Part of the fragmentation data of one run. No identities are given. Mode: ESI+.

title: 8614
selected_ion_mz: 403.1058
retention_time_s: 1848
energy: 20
mass_to_charge: [403.099]
intensity: [10000]

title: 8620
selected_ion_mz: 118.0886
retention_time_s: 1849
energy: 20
mass_to_charge: [72.083]
intensity: [10000]

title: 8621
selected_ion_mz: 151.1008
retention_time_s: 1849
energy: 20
mass_to_charge: [150.096]
intensity: [10000]

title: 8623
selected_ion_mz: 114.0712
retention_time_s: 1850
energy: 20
mass_to_charge: [114.071]
intensity: [10000]

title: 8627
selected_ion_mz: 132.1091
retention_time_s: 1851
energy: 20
mass_to_charge: [89.075, 86.100]
intensity: [2874, 10000]

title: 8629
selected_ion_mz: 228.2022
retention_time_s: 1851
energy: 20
mass_to_charge: [109.106, 95.090, 67.057]
intensity: [4961, 10000, 5000]

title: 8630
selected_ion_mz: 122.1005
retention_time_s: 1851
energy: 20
mass_to_charge: [122.101]
intensity: [10000]

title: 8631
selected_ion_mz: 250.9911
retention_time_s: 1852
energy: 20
mass_to_charge: [250.994, 241.994, 223.982, 196.971]
intensity: [5122, 7559, 10000, 4861]

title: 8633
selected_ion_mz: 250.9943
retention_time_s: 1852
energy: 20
mass_to_charge: [250.994, 241.995, 223.983, 196.971]
intensity: [5103, 10000, 9243, 7695]

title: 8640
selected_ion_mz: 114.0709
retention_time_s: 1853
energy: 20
mass_to_charge: [114.070, 70.068]
intensity: [6958, 10000]

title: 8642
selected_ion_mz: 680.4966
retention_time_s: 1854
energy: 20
mass_to_charge: [665.471, 664.470, 663.464, 607.406]
intensity: [1855, 5024, 10000, 2220]

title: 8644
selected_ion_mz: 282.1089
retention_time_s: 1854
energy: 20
mass_to_charge: [282.106, 265.008]
intensity: [10000, 7495]

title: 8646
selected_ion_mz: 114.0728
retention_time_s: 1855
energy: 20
mass_to_charge: [114.071, 70.069]
intensity: [9512, 10000]

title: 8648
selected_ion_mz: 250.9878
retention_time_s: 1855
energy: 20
mass_to_charge: [241.993, 223.983, 196.971]
intensity: [10000, 9609, 6553]

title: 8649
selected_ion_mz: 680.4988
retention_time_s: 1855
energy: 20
mass_to_charge: [665.469, 664.467, 663.467, 607.403]
intensity: [1587, 4490, 10000, 2119]

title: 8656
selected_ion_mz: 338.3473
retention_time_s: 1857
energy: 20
mass_to_charge: [338.350, 90.059]
intensity: [10000, 9478]

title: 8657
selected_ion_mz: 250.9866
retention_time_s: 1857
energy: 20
mass_to_charge: [241.994, 223.983, 196.971]
intensity: [7095, 10000, 4717]

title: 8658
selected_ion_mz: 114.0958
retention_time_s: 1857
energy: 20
mass_to_charge: [114.071]
intensity: [10000]

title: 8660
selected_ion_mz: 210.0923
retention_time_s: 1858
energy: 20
mass_to_charge: [89.063]
intensity: [10000]

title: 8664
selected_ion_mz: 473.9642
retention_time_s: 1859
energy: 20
mass_to_charge: [473.964, 464.962]
intensity: [10000, 6328]

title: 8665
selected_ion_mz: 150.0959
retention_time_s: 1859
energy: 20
mass_to_charge: [150.096]
intensity: [10000]

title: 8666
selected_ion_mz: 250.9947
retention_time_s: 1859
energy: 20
mass_to_charge: [250.994, 241.994, 223.982, 196.970]
intensity: [3560, 10000, 8296, 5015]

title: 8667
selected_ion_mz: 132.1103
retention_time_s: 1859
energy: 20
mass_to_charge: [86.101]
intensity: [10000]

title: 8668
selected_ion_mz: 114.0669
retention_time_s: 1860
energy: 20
mass_to_charge: [114.069, 70.068]
intensity: [8428, 10000]

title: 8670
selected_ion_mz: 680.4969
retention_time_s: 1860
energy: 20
mass_to_charge: [664.469, 663.463, 608.403, 607.396]
intensity: [4609, 10000, 1045, 1869]

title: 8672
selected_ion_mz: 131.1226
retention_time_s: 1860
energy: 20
mass_to_charge: [86.100]
intensity: [10000]

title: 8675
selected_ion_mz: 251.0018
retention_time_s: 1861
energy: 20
mass_to_charge: [241.994, 223.983, 196.973]
intensity: [9438, 10000, 4788]

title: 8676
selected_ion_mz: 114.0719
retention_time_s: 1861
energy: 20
mass_to_charge: [70.069]
intensity: [10000]

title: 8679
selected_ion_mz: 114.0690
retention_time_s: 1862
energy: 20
mass_to_charge: [114.070, 70.069]
intensity: [10000, 9312]

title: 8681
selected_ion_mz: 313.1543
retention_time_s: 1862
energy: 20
mass_to_charge: [311.209, 91.058]
intensity: [3494, 10000]

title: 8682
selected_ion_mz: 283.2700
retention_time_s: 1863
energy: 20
mass_to_charge: [282.104]
intensity: [10000]

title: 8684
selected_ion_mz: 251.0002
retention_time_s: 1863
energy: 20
mass_to_charge: [241.993, 223.982, 196.971]
intensity: [9824, 10000, 6367]

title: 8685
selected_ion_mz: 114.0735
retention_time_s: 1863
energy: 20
mass_to_charge: [114.071, 70.069]
intensity: [8677, 10000]

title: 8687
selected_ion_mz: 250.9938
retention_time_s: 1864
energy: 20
mass_to_charge: [250.994, 241.994, 223.982, 196.972]
intensity: [7344, 7397, 10000, 6099]

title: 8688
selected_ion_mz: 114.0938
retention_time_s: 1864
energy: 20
mass_to_charge: [70.068]
intensity: [10000]

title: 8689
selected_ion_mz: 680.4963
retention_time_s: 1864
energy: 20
mass_to_charge: [665.474, 664.463, 663.463, 607.402]
intensity: [1470, 4285, 10000, 1698]

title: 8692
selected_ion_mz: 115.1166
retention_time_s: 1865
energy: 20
mass_to_charge: [72.084, 70.069]
intensity: [10000, 9604]

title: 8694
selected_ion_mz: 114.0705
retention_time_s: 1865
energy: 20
mass_to_charge: [114.070, 70.068]
intensity: [10000, 7344]

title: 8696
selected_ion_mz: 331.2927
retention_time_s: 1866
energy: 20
mass_to_charge: [149.030, 91.058]
intensity: [4626, 10000]

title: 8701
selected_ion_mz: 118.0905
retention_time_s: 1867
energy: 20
mass_to_charge: [72.084, 70.068]
intensity: [10000, 2998]

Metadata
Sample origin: Homo sapiens
Mass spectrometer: Bruker Impact II QqTOF
Clinical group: decompensated NAFLD-related cirrhosis
Method: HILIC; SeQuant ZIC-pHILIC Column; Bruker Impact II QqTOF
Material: serum
Sample: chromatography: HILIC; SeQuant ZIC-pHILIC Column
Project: Cirrhosis-related metabolomics study
Repository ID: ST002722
